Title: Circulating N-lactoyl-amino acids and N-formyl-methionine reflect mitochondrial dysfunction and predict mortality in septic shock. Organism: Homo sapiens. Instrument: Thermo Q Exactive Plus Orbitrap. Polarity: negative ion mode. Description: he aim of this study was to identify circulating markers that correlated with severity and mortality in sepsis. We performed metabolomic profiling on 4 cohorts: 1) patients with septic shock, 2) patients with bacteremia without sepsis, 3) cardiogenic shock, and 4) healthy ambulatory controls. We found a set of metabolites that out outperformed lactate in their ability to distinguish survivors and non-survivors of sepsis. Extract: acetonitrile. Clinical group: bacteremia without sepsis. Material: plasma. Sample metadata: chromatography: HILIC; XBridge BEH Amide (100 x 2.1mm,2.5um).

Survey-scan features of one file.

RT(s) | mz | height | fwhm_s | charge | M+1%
194 | 258.992 | 6.9e4 | 11 | - | -
194 | 246.044 | 6.9e4 | 25 | - | -
194 | 540.090 | 6.7e4 | 8 | - | -
194 | 400.692 | 6.6e4 | 11 | - | -
194 | 442.677 | 6.6e4 | 8 | - | -
194 | 211.061 | 6.4e4 | 9 | - | -
194 | 280.938 | 6.3e4 | 13 | - | -
194 | 315.137 | 5.8e4 | 9 | - | -
194 | 112.896 | 5.6e4 | 18 | - | -
194 | 447.093 | 5.5e4 | 12 | - | -
194 | 140.035 | 5.2e4 | 11 | - | -
194 | 294.179 | 5.0e4 | 13 | - | -
194 | 173.829 | 5.0e4 | 14 | - | -
194 | 502.633 | 4.9e4 | 7 | - | -
194 | 199.007 | 4.9e4 | 14 | - | -
194 | 300.749 | 4.9e4 | 8 | - | -
194 | 271.192 | 4.7e4 | 9 | - | -
194 | 132.954 | 4.7e4 | 33 | - | -
194 | 94.922 | 4.6e4 | 18 | - | -
194 | 302.746 | 3.9e4 | 8 | - | -
194 | 513.237 | 3.2e4 | 13 | - | -
195 | 220.971 | 4.3e5 | 14 | - | -
195 | 221.030 | 3.6e5 | 12 | - | -
195 | 160.842 | 3.4e5 | 43 | - | -
195 | 267.109 | 3.3e5 | 11 | - | -
195 | 162.839 | 2.9e5 | 44 | 1 | 15
195 | 113.049 | 2.9e5 | 9 | - | -
195 | 249.088 | 2.4e5 | 13 | 1 | 27
195 | 132.900 | 2.1e5 | 15 | - | -
195 | 134.061 | 2.0e5 | 11 | - | -
195 | 239.093 | 2.0e5 | 12 | - | -
195 | 149.045 | 1.4e5 | 11 | - | -
195 | 161.009 | 1.4e5 | 17 | - | -
195 | 292.071 | 1.3e5 | 9 | - | -
195 | 216.025 | 1.2e5 | 8 | - | -
195 | 475.172 | 1.2e5 | 13 | - | -
195 | 197.032 | 1.1e5 | 7 | - | -
195 | 175.001 | 1.0e5 | 9 | - | -
195 | 526.248 | 1.0e5 | 9 | - | -
195 | 182.032 | 1.0e5 | 12 | - | -
195 | 330.754 | 9.0e4 | 9 | - | -
195 | 173.057 | 7.7e4 | 14 | - | -
195 | 273.057 | 7.6e4 | 11 | - | -
195 | 446.671 | 7.3e4 | 6 | - | -
195 | 302.065 | 7.2e4 | 9 | - | -
195 | 173.968 | 7.0e4 | 9 | - | -
195 | 388.713 | 6.9e4 | 8 | - | -
195 | 110.036 | 6.9e4 | 14 | - | -
195 | 145.014 | 6.5e4 | 14 | - | -
195 | 250.982 | 6.5e4 | 12 | - | -
195 | 433.236 | 6.5e4 | 12 | - | -
195 | 297.064 | 6.3e4 | 6 | - | -
195 | 443.257 | 6.3e4 | 13 | - | -
195 | 175.025 | 6.1e4 | 12 | - | -
195 | 243.028 | 6.0e4 | 8 | - | -
195 | 221.971 | 5.7e4 | 12 | - | -
195 | 293.073 | 5.7e4 | 8 | - | -
195 | 79.957 | 5.5e4 | 12 | - | -
195 | 495.297 | 5.3e4 | 23 | - | -
195 | 156.043 | 5.1e4 | 13 | - | -
195 | 243.046 | 4.9e4 | 7 | - | -
195 | 171.043 | 4.7e4 | 8 | - | -
195 | 207.087 | 4.7e4 | 7 | - | -
195 | 294.068 | 4.7e4 | 6 | - | -
195 | 404.686 | 4.3e4 | 6 | - | -
195 | 382.721 | 4.2e4 | 9 | - | -
195 | 331.150 | 4.2e4 | 7 | - | -
195 | 400.102 | 3.8e4 | 15 | - | -
196 | 190.054 | 6.1e5 | 13 | 1 | 10
196 | 166.835 | 6.1e5 | 15 | - | -
196 | 265.061 | 3.7e5 | 12 | - | -
196 | 163.040 | 2.5e5 | 13 | - | -
196 | 158.939 | 2.3e5 | 15 | - | -
196 | 276.978 | 2.2e5 | 12 | - | -
196 | 193.062 | 1.9e5 | 12 | - | -
196 | 222.968 | 1.8e5 | 13 | - | -
196 | 149.025 | 1.5e5 | 7 | - | -
196 | 215.033 | 1.4e5 | 13 | - | -
196 | 397.151 | 1.2e5 | 14 | - | -
196 | 184.005 | 9.7e4 | 8 | - | -
196 | 278.975 | 9.7e4 | 13 | - | -
196 | 172.098 | 8.9e4 | 27 | - | -
196 | 342.078 | 8.7e4 | 11 | - | -
196 | 134.038 | 7.9e4 | 15 | - | -
196 | 460.648 | 6.5e4 | 7 | - | -
196 | 231.028 | 6.5e4 | 12 | - | -
196 | 311.912 | 6.0e4 | 12 | - | -
196 | 159.030 | 5.9e4 | 33 | - | -
196 | 151.022 | 5.8e4 | 7 | - | -
196 | 241.031 | 5.6e4 | 8 | - | -
196 | 202.961 | 5.5e4 | 13 | - | -
196 | 80.964 | 5.1e4 | 13 | - | -
196 | 225.065 | 5.0e4 | 8 | - | -
196 | 222.077 | 4.7e4 | 11 | - | -
196 | 279.087 | 4.7e4 | 8 | - | -
196 | 277.978 | 4.0e4 | 11 | - | -
196 | 347.038 | 3.8e4 | 7 | - | -
196 | 159.939 | 3.5e4 | 15 | - | -
197 | 132.868 | 4.0e5 | 45 | - | -
197 | 135.045 | 2.7e5 | 12 | - | -
